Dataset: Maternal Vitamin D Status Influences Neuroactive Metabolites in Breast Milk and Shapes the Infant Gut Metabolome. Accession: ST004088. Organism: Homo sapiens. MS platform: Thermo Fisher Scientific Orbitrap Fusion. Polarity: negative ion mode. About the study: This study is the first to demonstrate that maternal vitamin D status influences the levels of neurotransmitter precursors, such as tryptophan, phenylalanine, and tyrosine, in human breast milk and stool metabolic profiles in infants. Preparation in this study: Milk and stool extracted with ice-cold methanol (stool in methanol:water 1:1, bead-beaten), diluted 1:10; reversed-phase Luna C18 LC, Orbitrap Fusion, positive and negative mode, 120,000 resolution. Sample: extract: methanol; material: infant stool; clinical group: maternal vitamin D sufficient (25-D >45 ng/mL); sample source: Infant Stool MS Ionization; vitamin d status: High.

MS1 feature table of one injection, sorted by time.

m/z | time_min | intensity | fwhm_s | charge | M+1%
462.9631 | 33.72 | 6.3e4 | 6 | - | -
116.9284 | 33.72 | 4.7e4 | 4 | - | -
519.3907 | 33.72 | 2.5e4 | 7 | - | -
115.9206 | 33.75 | 4.3e4 | 3 | - | -
618.4841 | 33.76 | 3.2e4 | 8 | - | -
202.0716 | 33.77 | 2.7e4 | 1 | - | -
117.0192 | 33.81 | 2.7e4 | 3 | - | -
212.9792 | 33.82 | 9.5e4 | 4 | - | -
116.9284 | 33.82 | 3.1e4 | 2 | - | -
115.9206 | 33.86 | 4.0e4 | 4 | - | -
202.0715 | 33.87 | 2.3e4 | 7 | - | -
168.9894 | 33.87 | 1.1e5 | 3 | - | -
617.4817 | 33.87 | 6.4e4 | 4 | - | -
116.9284 | 33.87 | 5.7e4 | 2 | - | -
144.9234 | 33.87 | 4.7e4 | 2 | - | -
117.0192 | 33.87 | 4.3e4 | 4 | - | -
158.0823 | 33.87 | 3.5e4 | 4 | - | -
212.9792 | 33.88 | 1.1e5 | 3 | - | -
202.0847 | 33.93 | 2.1e4 | 12 | - | -
168.9894 | 33.95 | 1.1e5 | 4 | - | -
202.0716 | 33.95 | 2.4e4 | 2 | - | -
144.9234 | 33.95 | 6.0e4 | 4 | - | -
100.9335 | 33.96 | 5.3e4 | 4 | - | -
117.0192 | 33.96 | 4.4e4 | 3 | - | -
362.9558 | 33.96 | 2.1e4 | 7 | - | -
112.9855 | 33.96 | 2.0e4 | 4 | - | -
116.9284 | 33.98 | 4.3e4 | 3 | - | -
617.4817 | 33.99 | 9.4e4 | 3 | 1 | 44
202.0845 | 34.03 | 2.3e4 | 11 | - | -
202.0707 | 34.04 | 2.0e4 | 9 | - | -
144.9234 | 34.04 | 6.3e4 | 2 | - | -
117.0192 | 34.04 | 5.6e4 | 2 | - | -
100.9335 | 34.04 | 5.0e4 | 3 | - | -
158.0823 | 34.04 | 3.9e4 | 2 | - | -
144.0666 | 34.04 | 2.1e4 | 2 | - | -
112.9855 | 34.04 | 2.0e4 | 2 | - | -
576.9556 | 34.05 | 3.3e4 | 3 | 1 | 14
462.9631 | 34.09 | 5.7e4 | 2 | - | -
202.0712 | 34.12 | 2.1e4 | 4 | - | -
115.9206 | 34.12 | 2.8e4 | 2 | - | -
100.9335 | 34.15 | 4.8e4 | 4 | - | -
617.4817 | 34.15 | 9.0e4 | 2 | 1 | 42
116.9284 | 34.15 | 6.1e4 | 4 | - | -
115.9206 | 34.15 | 5.7e4 | 2 | - | -
158.0823 | 34.15 | 3.3e4 | 2 | - | -
519.3907 | 34.15 | 2.9e4 | 2 | 1 | 36
462.9632 | 34.16 | 6.3e4 | 2 | 1 | 12
576.9557 | 34.16 | 4.2e4 | 2 | - | -
487.2372 | 34.16 | 3.5e4 | 2 | 1 | 29
473.2825 | 34.16 | 2.2e4 | 3 | - | -
202.0712 | 34.20 | 1.9e4 | 3 | - | -
117.0192 | 34.23 | 6.1e4 | 3 | - | -
177.0405 | 34.23 | 2.0e4 | 3 | - | -
202.0846 | 34.23 | 1.9e4 | 17 | - | -
112.9855 | 34.24 | 2.2e4 | 3 | - | -
202.0716 | 34.24 | 1.8e4 | 2 | - | -
617.4817 | 34.28 | 8.6e4 | 4 | 1 | 38
116.9284 | 34.28 | 5.6e4 | 6 | - | -
462.9631 | 34.28 | 5.1e4 | 8 | - | -
519.3907 | 34.28 | 3.0e4 | 5 | 1 | 34
487.2370 | 34.28 | 2.7e4 | 8 | - | -
453.2315 | 34.28 | 1.9e4 | 5 | - | -
212.9792 | 34.30 | 1.2e5 | 2 | 1 | 5
115.9206 | 34.32 | 4.8e4 | 6 | - | -
117.0192 | 34.33 | 4.8e4 | 2 | - | -
177.0405 | 34.33 | 2.0e4 | 6 | - | -
116.9284 | 34.37 | 7.2e4 | 2 | - | -
462.9631 | 34.37 | 6.6e4 | 2 | - | -
117.0192 | 34.37 | 4.1e4 | 2 | - | -
618.4842 | 34.37 | 3.5e4 | 2 | - | -
158.0823 | 34.37 | 3.4e4 | 2 | - | -
112.9855 | 34.37 | 2.0e4 | 2 | - | -
158.0823 | 34.41 | 3.1e4 | 4 | - | -
617.4816 | 34.43 | 9.5e4 | 3 | 1 | 49
519.3907 | 34.43 | 2.8e4 | 3 | - | -
473.2826 | 34.43 | 1.9e4 | 3 | 1 | 24
100.9335 | 34.45 | 4.4e4 | 2 | - | -
202.0846 | 34.48 | 2.0e4 | 12 | - | -
144.9234 | 34.48 | 6.6e4 | 4 | - | -
100.9335 | 34.48 | 5.3e4 | 2 | - | -
117.0192 | 34.48 | 4.4e4 | 2 | - | -
202.0714 | 34.48 | 2.3e4 | 4 | - | -
112.9855 | 34.48 | 2.0e4 | 3 | - | -
158.0823 | 34.49 | 2.7e4 | 2 | - | -
576.9556 | 34.49 | 2.6e4 | 3 | - | -
462.9631 | 34.50 | 5.3e4 | 6 | - | -
319.9828 | 34.51 | 1.0e5 | 4 | - | -
487.2370 | 34.51 | 3.0e4 | 5 | - | -
202.0713 | 34.55 | 2.7e4 | 11 | - | -
100.9335 | 34.56 | 4.6e4 | 3 | - | -
116.9284 | 34.57 | 6.0e4 | 10 | - | -
462.9631 | 34.58 | 6.4e4 | 4 | 1 | 9
115.9206 | 34.58 | 5.4e4 | 10 | - | -
117.0192 | 34.58 | 5.0e4 | 2 | - | -
158.0823 | 34.58 | 4.2e4 | 3 | - | -
576.9556 | 34.58 | 4.1e4 | 4 | - | -
487.2371 | 34.58 | 3.2e4 | 4 | - | -
618.4840 | 34.58 | 3.1e4 | 4 | - | -
144.0666 | 34.58 | 2.3e4 | 3 | - | -
112.9855 | 34.58 | 2.1e4 | 3 | - | -
177.0404 | 34.58 | 1.8e4 | 3 | - | -
212.9792 | 34.65 | 1.1e5 | 2 | - | -
144.9234 | 34.65 | 6.5e4 | 4 | - | -
117.0192 | 34.65 | 2.0e4 | 2 | - | -
202.0844 | 34.65 | 2.2e4 | 17 | - | -
100.9335 | 34.69 | 3.8e4 | 2 | - | -
212.9792 | 34.71 | 1.1e5 | 4 | - | -
117.0192 | 34.71 | 2.2e4 | 3 | - | -
116.9284 | 34.71 | 8.2e4 | 7 | - | -
134.8946 | 34.71 | 2.1e4 | 7 | - | -
617.4817 | 34.72 | 7.8e4 | 2 | 1 | 46
462.9631 | 34.72 | 6.4e4 | 4 | - | -
115.9206 | 34.72 | 6.3e4 | 4 | - | -
576.9557 | 34.72 | 3.6e4 | 2 | - | -
487.2371 | 34.72 | 3.2e4 | 2 | 1 | 28
158.0823 | 34.72 | 3.1e4 | 3 | - | -
519.3906 | 34.72 | 2.7e4 | 4 | - | -
413.2000 | 34.72 | 2.4e4 | 2 | - | -
453.2315 | 34.72 | 2.0e4 | 2 | 1 | 36
362.9557 | 34.72 | 1.9e4 | 4 | - | -
115.9206 | 34.77 | 5.0e4 | 3 | - | -
117.0192 | 34.77 | 2.8e4 | 2 | - | -
202.0714 | 34.78 | 2.3e4 | 4 | - | -
202.0718 | 34.80 | 2.3e4 | 2 | - | -
115.9206 | 34.81 | 6.2e4 | 4 | - | -
158.0823 | 34.81 | 3.2e4 | 3 | - | -
487.2370 | 34.81 | 2.8e4 | 4 | - | -
116.9284 | 34.82 | 6.3e4 | 3 | - | -
202.0715 | 34.86 | 2.9e4 | 7 | - | -
202.0846 | 34.87 | 2.1e4 | 8 | - | -
116.9284 | 34.88 | 8.9e4 | 2 | - | -
115.9206 | 34.88 | 8.0e4 | 3 | - | -
617.4816 | 34.88 | 6.4e4 | 2 | 1 | 47
487.2371 | 34.88 | 3.6e4 | 2 | - | -
576.9557 | 34.88 | 2.5e4 | 2 | - | -
453.2315 | 34.88 | 2.0e4 | 6 | - | -
178.8430 | 34.88 | 1.9e4 | 15 | - | -
144.9234 | 34.93 | 8.4e4 | 9 | - | -
115.9206 | 34.93 | 7.6e4 | 2 | - | -
117.0192 | 34.93 | 5.6e4 | 2 | - | -
177.0404 | 34.93 | 2.2e4 | 2 | - | -
144.0666 | 34.93 | 1.9e4 | 2 | - | -
362.9551 | 34.93 | 1.8e4 | 7 | - | -
116.9284 | 34.94 | 7.9e4 | 4 | - | -
158.0823 | 34.94 | 4.2e4 | 2 | - | -
487.2371 | 34.94 | 4.1e4 | 2 | - | -
576.9556 | 34.94 | 4.0e4 | 2 | - | -
618.4845 | 34.94 | 3.0e4 | 2 | - | -
413.2001 | 34.94 | 2.5e4 | 2 | - | -
134.8946 | 34.94 | 2.3e4 | 5 | - | -
202.0718 | 34.94 | 2.1e4 | 2 | - | -
202.0844 | 34.95 | 2.1e4 | 11 | - | -
134.8946 | 34.97 | 2.1e4 | 5 | - | -
519.3907 | 34.98 | 1.9e4 | 5 | - | -
100.9335 | 35.01 | 5.4e4 | 3 | - | -
362.9557 | 35.02 | 2.3e4 | 7 | - | -
116.9284 | 35.03 | 8.3e4 | 4 | - | -
144.9234 | 35.03 | 7.9e4 | 4 | - | -
115.9206 | 35.03 | 9.1e4 | 7 | - | -
100.9335 | 35.03 | 7.2e4 | 6 | - | -
362.9559 | 35.03 | 3.6e4 | 5 | - | -
132.9234 | 35.03 | 2.9e4 | 31 | - | -
117.0192 | 35.03 | 2.3e4 | 5 | - | -
576.9556 | 35.07 | 3.6e4 | 6 | - | -
115.9206 | 35.07 | 6.7e4 | 19 | - | -
362.9823 | 35.08 | 2.1e4 | 6 | - | -
144.9234 | 35.09 | 6.5e4 | 7 | - | -
202.0715 | 35.12 | 2.7e4 | 5 | - | -
117.0192 | 35.13 | 3.8e4 | 2 | - | -
116.9284 | 35.14 | 1.1e5 | 3 | - | -
362.9553 | 35.17 | 3.1e4 | 6 | - | -
158.0823 | 35.19 | 4.1e4 | 6 | - | -
202.0848 | 35.21 | 1.9e4 | 6 | - | -
144.9234 | 35.21 | 5.9e4 | 4 | - | -
112.9855 | 35.22 | 3.7e4 | 7 | - | -
158.0823 | 35.24 | 7.2e4 | 2 | - | -
100.9335 | 35.24 | 5.3e4 | 6 | - | -
319.8891 | 35.24 | 3.8e4 | 8 | - | -
362.9816 | 35.24 | 2.7e4 | 7 | - | -
242.9435 | 35.24 | 1.9e4 | 12 | - | -
189.9316 | 35.24 | 7.3e4 | 16 | - | -
322.8864 | 35.24 | 5.8e4 | 11 | 1 | 8
304.9138 | 35.24 | 4.1e4 | 7 | - | -
145.9417 | 35.24 | 3.6e4 | 17 | - | -
340.8590 | 35.26 | 3.5e4 | 15 | - | -
337.8620 | 35.26 | 3.3e4 | 10 | - | -
146.9611 | 35.26 | 2.6e4 | 15 | - | -
318.9683 | 35.26 | 2.0e4 | 6 | - | -
117.9286 | 35.27 | 2.5e4 | 6 | - | -
192.9288 | 35.29 | 8.4e4 | 7 | - | -
342.8544 | 35.29 | 2.9e4 | 16 | - | -
318.9684 | 35.29 | 2.6e4 | 4 | - | -
318.9905 | 35.30 | 3.1e4 | 6 | - | -
145.0506 | 35.30 | 2.4e4 | 6 | - | -
645.3253 | 35.30 | 2.1e4 | 15 | 1 | 43
100.9335 | 35.31 | 4.0e4 | 4 | - | -
148.9188 | 35.31 | 2.4e4 | 29 | - | -
362.9554 | 35.32 | 5.2e4 | 7 | - | -
102.9334 | 35.32 | 1.8e4 | 24 | - | -
116.0352 | 35.32 | 1.9e4 | 5 | - | -
146.9233 | 35.33 | 6.0e4 | 15 | - | -
362.8763 | 35.33 | 1.9e4 | 29 | - | -
144.0666 | 35.34 | 5.1e4 | 8 | - | -
323.8721 | 35.35 | 1.9e4 | 14 | - | -
187.9418 | 35.35 | 1.9e4 | 48 | - | -
112.9855 | 35.36 | 7.3e4 | 9 | - | -
194.9243 | 35.36 | 3.7e4 | 24 | - | -
318.9900 | 35.36 | 3.3e4 | 16 | - | -
100.9335 | 35.36 | 3.0e4 | 10 | - | -
429.1950 | 35.36 | 2.4e4 | 18 | - | -
158.0822 | 35.37 | 1.1e5 | 4 | - | -
117.0192 | 35.37 | 8.3e4 | 12 | - | -
145.0506 | 35.37 | 2.5e4 | 3 | 1 | 15
117.9286 | 35.38 | 4.3e4 | 7 | - | -
362.9556 | 35.41 | 6.4e4 | 12 | - | -
418.9732 | 35.41 | 2.8e4 | 44 | - | -
144.9234 | 35.42 | 3.8e4 | 9 | - | -
328.6634 | 35.42 | 2.1e4 | 26 | - | -
325.1839 | 35.42 | 2.1e4 | 36 | 1 | 29
442.1904 | 35.43 | 6.4e4 | 16 | 1 | 25
362.9825 | 35.43 | 5.8e4 | 7 | - | -
318.9683 | 35.43 | 3.8e4 | 11 | - | -
112.9855 | 35.44 | 7.7e4 | 4 | - | -
144.0666 | 35.44 | 6.4e4 | 6 | - | -
527.2685 | 35.44 | 5.8e4 | 20 | 1 | 30
203.9367 | 35.44 | 4.5e4 | 83 | - | -
311.1686 | 35.44 | 2.1e4 | 32 | - | -
524.2995 | 35.44 | 2.1e4 | 34 | - | -
328.1617 | 35.45 | 5.7e4 | 28 | - | -
146.9233 | 35.45 | 5.3e4 | 10 | - | -
411.1845 | 35.45 | 2.3e4 | 23 | - | -
231.9317 | 35.45 | 9.0e4 | 69 | - | -
115.9206 | 35.45 | 3.5e4 | 10 | - | -
117.9286 | 35.47 | 4.6e4 | 5 | - | -
486.2249 | 35.48 | 2.1e4 | 18 | - | -
192.9288 | 35.49 | 6.4e4 | 21 | - | -
117.0192 | 35.51 | 9.4e4 | 9 | - | -
144.0666 | 35.51 | 7.5e4 | 4 | - | -
362.9835 | 35.51 | 6.5e4 | 6 | - | -
114.9340 | 35.51 | 1.9e4 | 63 | - | -
112.9855 | 35.51 | 7.4e4 | 4 | - | -
386.1721 | 35.52 | 2.7e4 | 18 | - | -
117.9286 | 35.53 | 4.5e4 | 3 | - | -
488.2405 | 35.54 | 8.6e4 | 28 | 1 | 17
485.2215 | 35.54 | 7.0e4 | 24 | - | -
145.0506 | 35.54 | 3.2e4 | 14 | - | -
344.6582 | 35.54 | 2.3e4 | 29 | - | -
117.9286 | 35.55 | 4.2e4 | 4 | - | -
453.2315 | 35.57 | 9.8e4 | 33 | 1 | 27
112.9855 | 35.57 | 7.8e4 | 3 | - | -
451.2159 | 35.57 | 5.5e4 | 33 | - | -
385.1687 | 35.59 | 1.1e5 | 21 | - | -
117.0192 | 35.59 | 9.8e4 | 4 | - | -
112.9855 | 35.60 | 7.7e4 | 3 | - | -
145.9307 | 35.61 | 7.3e4 | 7 | - | -
218.9862 | 35.61 | 3.0e4 | 55 | - | -
318.9683 | 35.63 | 5.1e4 | 14 | - | -
146.9233 | 35.63 | 3.5e4 | 2 | - | -
144.0666 | 35.65 | 7.4e4 | 11 | - | -
145.0506 | 35.65 | 3.7e4 | 4 | - | -
344.1565 | 35.66 | 5.6e4 | 35 | - | -
117.9286 | 35.66 | 4.4e4 | 88 | 1 | 11
542.2512 | 35.66 | 1.9e4 | 18 | - | -
117.0192 | 35.67 | 9.8e4 | 4 | - | -
146.9233 | 35.67 | 3.5e4 | 10 | - | -
262.9761 | 35.72 | 2.7e4 | 50 | - | -
362.9827 | 35.73 | 7.2e4 | 7 | - | -
541.2479 | 35.73 | 5.9e4 | 19 | - | -
318.9906 | 35.73 | 4.3e4 | 41 | - | -
145.0506 | 35.73 | 3.5e4 | 6 | 1 | 8
117.0192 | 35.74 | 9.8e4 | 7 | - | -
144.0666 | 35.74 | 7.3e4 | 3 | - | -
112.9855 | 35.74 | 7.2e4 | 3 | - | -
144.0666 | 35.77 | 7.5e4 | 2 | - | -
364.9739 | 35.77 | 5.4e4 | 57 | - | -
112.9855 | 35.77 | 7.6e4 | 30 | - | -
178.8404 | 35.80 | 2.1e4 | 77 | - | -
117.0192 | 35.82 | 8.4e4 | 3 | - | -
144.0666 | 35.82 | 7.7e4 | 7 | - | -
362.9830 | 35.82 | 6.8e4 | 10 | - | -
296.9777 | 35.82 | 6.6e4 | 65 | 1 | 8
338.8586 | 35.83 | 3.0e4 | 69 | - | -
207.9312 | 35.84 | 1.1e5 | 12 | - | -
174.9560 | 35.84 | 8.4e4 | 3 | - | -
362.9585 | 35.84 | 6.4e4 | 10 | - | -
362.9570 | 35.85 | 7.7e4 | 30 | - | -
318.9684 | 35.85 | 4.4e4 | 14 | - | -
364.9169 | 35.85 | 1.9e4 | 8 | - | -
207.9311 | 35.87 | 1.2e5 | 2 | - | -
470.2298 | 35.87 | 9.7e4 | 28 | 1 | 17
180.8401 | 35.87 | 2.1e4 | 69 | - | -
117.0192 | 35.88 | 9.2e4 | 2 | - | -
174.9561 | 35.88 | 8.0e4 | 4 | - | -
116.0352 | 35.88 | 2.3e4 | 125 | - | -
513.2892 | 35.90 | 4.4e4 | 28 | - | -
178.8430 | 35.90 | 3.1e4 | 73 | - | -
362.9830 | 35.94 | 6.2e4 | 10 | - | -
207.9311 | 35.97 | 1.3e5 | 2 | - | -
364.9168 | 35.98 | 1.8e4 | 3 | - | -
192.9288 | 36.00 | 3.8e4 | 28 | - | -
174.9561 | 36.00 | 7.5e4 | 6 | - | -
145.0506 | 36.01 | 3.7e4 | 17 | - | -
117.0192 | 36.04 | 9.5e4 | 10 | - | -
318.9685 | 36.05 | 3.5e4 | 6 | - | -
117.0192 | 36.08 | 9.2e4 | 2 | - | -
362.9829 | 36.08 | 5.5e4 | 10 | - | -
129.0557 | 36.08 | 3.7e4 | 38 | - | -
144.0666 | 36.09 | 8.7e4 | 18 | - | -
309.8562 | 36.11 | 4.2e4 | 99 | - | -
318.9688 | 36.11 | 3.3e4 | 16 | - | -
176.8433 | 36.13 | 3.1e4 | 80 | - | -
280.6220 | 36.14 | 2.1e4 | 38 | - | -
174.9561 | 36.15 | 6.9e4 | 21 | - | -
517.2841 | 36.15 | 4.4e4 | 22 | - | -
102.9487 | 36.16 | 3.1e4 | 102 | - | -
531.2999 | 36.16 | 2.5e4 | 71 | - | -
362.9833 | 36.17 | 4.8e4 | 5 | - | -
311.8517 | 36.17 | 1.9e4 | 54 | - | -
117.0192 | 36.19 | 9.0e4 | 2 | - | -
144.0666 | 36.20 | 7.9e4 | 6 | - | -
362.9829 | 36.24 | 4.1e4 | 9 | - | -
453.7861 | 36.26 | 2.1e4 | 72 | - | -
305.8605 | 36.27 | 3.1e4 | 86 | - | -
362.9558 | 36.28 | 3.7e4 | 12 | - | -
369.1737 | 36.28 | 2.2e4 | 27 | - | -
445.1901 | 36.29 | 3.2e4 | 37 | - | -
362.9585 | 36.30 | 3.2e4 | 5 | - | -
131.0349 | 36.30 | 2.6e4 | 162 | - | -
430.1984 | 36.31 | 4.7e4 | 26 | 1 | 16
302.6168 | 36.32 | 2.3e4 | 44 | - | -
318.9905 | 36.32 | 1.9e4 | 9 | - | -
261.8510 | 36.33 | 3.9e4 | 99 | - | -
443.1744 | 36.33 | 4.2e4 | 28 | - | -
471.2422 | 36.34 | 1.2e5 | 34 | - | -
144.0666 | 36.35 | 8.1e4 | 7 | - | -
336.8584 | 36.35 | 5.7e4 | 73 | - | -
145.0506 | 36.35 | 4.1e4 | 6 | - | -
129.0557 | 36.37 | 4.4e4 | 15 | - | -
362.9830 | 36.37 | 3.5e4 | 9 | - | -
472.2455 | 36.37 | 3.3e4 | 30 | - | -
285.9085 | 36.37 | 2.5e4 | 88 | - | -
529.2842 | 36.40 | 3.8e4 | 47 | - | -
350.8579 | 36.41 | 4.7e4 | 89 | - | -
420.8409 | 36.41 | 2.6e4 | 92 | - | -
206.9727 | 36.42 | 5.5e4 | 109 | - | -
145.0506 | 36.42 | 4.0e4 | 3 | - | -
467.2109 | 36.43 | 4.0e4 | 36 | - | -
101.9409 | 36.43 | 3.3e4 | 41 | - | -
362.9559 | 36.43 | 3.1e4 | 16 | - | -
362.9580 | 36.45 | 2.5e4 | 4 | - | -
180.9734 | 36.45 | 2.1e4 | 104 | - | -
362.9841 | 36.46 | 2.5e4 | 3 | - | -
178.9778 | 36.47 | 2.6e4 | 102 | - | -
174.9561 | 36.48 | 6.1e4 | 11 | - | -
500.7845 | 36.48 | 2.2e4 | 77 | - | -
132.8678 | 36.48 | 1.9e4 | 104 | - | -
145.0506 | 36.49 | 4.2e4 | 3 | - | -
129.0557 | 36.51 | 4.8e4 | 8 | - | -
145.0506 | 36.52 | 4.4e4 | 3 | - | -
498.7840 | 36.56 | 7.3e4 | 84 | - | -
236.9265 | 36.56 | 4.2e4 | 97 | - | -
237.9303 | 36.57 | 3.7e4 | 99 | - | -
414.2035 | 36.57 | 2.5e4 | 27 | - | -
365.8835 | 36.57 | 2.2e4 | 110 | - | -
239.9030 | 36.58 | 4.1e4 | 92 | - | -
143.9354 | 36.59 | 2.1e4 | 93 | - | -
413.2001 | 36.60 | 9.8e4 | 32 | - | -
469.7811 | 36.60 | 5.1e4 | 80 | 1 | 13
362.9823 | 36.60 | 2.0e4 | 4 | - | -
145.0506 | 36.62 | 4.7e4 | 10 | - | -
236.9295 | 36.65 | 8.5e4 | 102 | - | -
144.0666 | 36.66 | 8.8e4 | 12 | - | -
362.9829 | 36.66 | 2.2e4 | 8 | - | -
117.0192 | 36.67 | 9.4e4 | 61 | - | -
174.9561 | 36.68 | 5.8e4 | 8 | - | -
303.9134 | 36.70 | 1.9e4 | 105 | - | -
123.9464 | 36.71 | 2.1e4 | 116 | - | -
112.9855 | 36.73 | 7.4e4 | 21 | - | -
129.0557 | 36.75 | 5.9e4 | 13 | - | -
145.0506 | 36.76 | 4.7e4 | 5 | - | -
192.9288 | 36.77 | 2.6e4 | 37 | - | -
129.0557 | 36.78 | 5.7e4 | 4 | - | -
112.9855 | 36.80 | 7.3e4 | 5 | - | -
213.9826 | 36.82 | 3.5e4 | 136 | - | -
144.0666 | 36.85 | 8.8e4 | 5 | - | -
145.0506 | 36.87 | 4.4e4 | 3 | - | -
615.7111 | 36.87 | 1.9e4 | 68 | - | -
112.9855 | 36.87 | 7.2e4 | 4 | - | -
131.0713 | 36.87 | 4.3e4 | 56 | - | -
129.0556 | 36.89 | 5.6e4 | 5 | - | -
162.9824 | 36.91 | 4.3e4 | 105 | - | -
159.0663 | 36.91 | 2.1e4 | 96 | - | -
112.9855 | 36.92 | 7.4e4 | 3 | - | -
202.0714 | 36.94 | 1.8e4 | 5 | - | -
427.1794 | 36.94 | 9.0e4 | 36 | - | -
202.0715 | 36.97 | 1.9e4 | 12 | - | -
129.0557 | 36.97 | 6.2e4 | 8 | - | -
207.8367 | 36.97 | 4.8e4 | 28 | - | -
428.1828 | 37.01 | 2.5e4 | 31 | 1 | 18
181.9917 | 37.04 | 1.9e4 | 64 | - | -
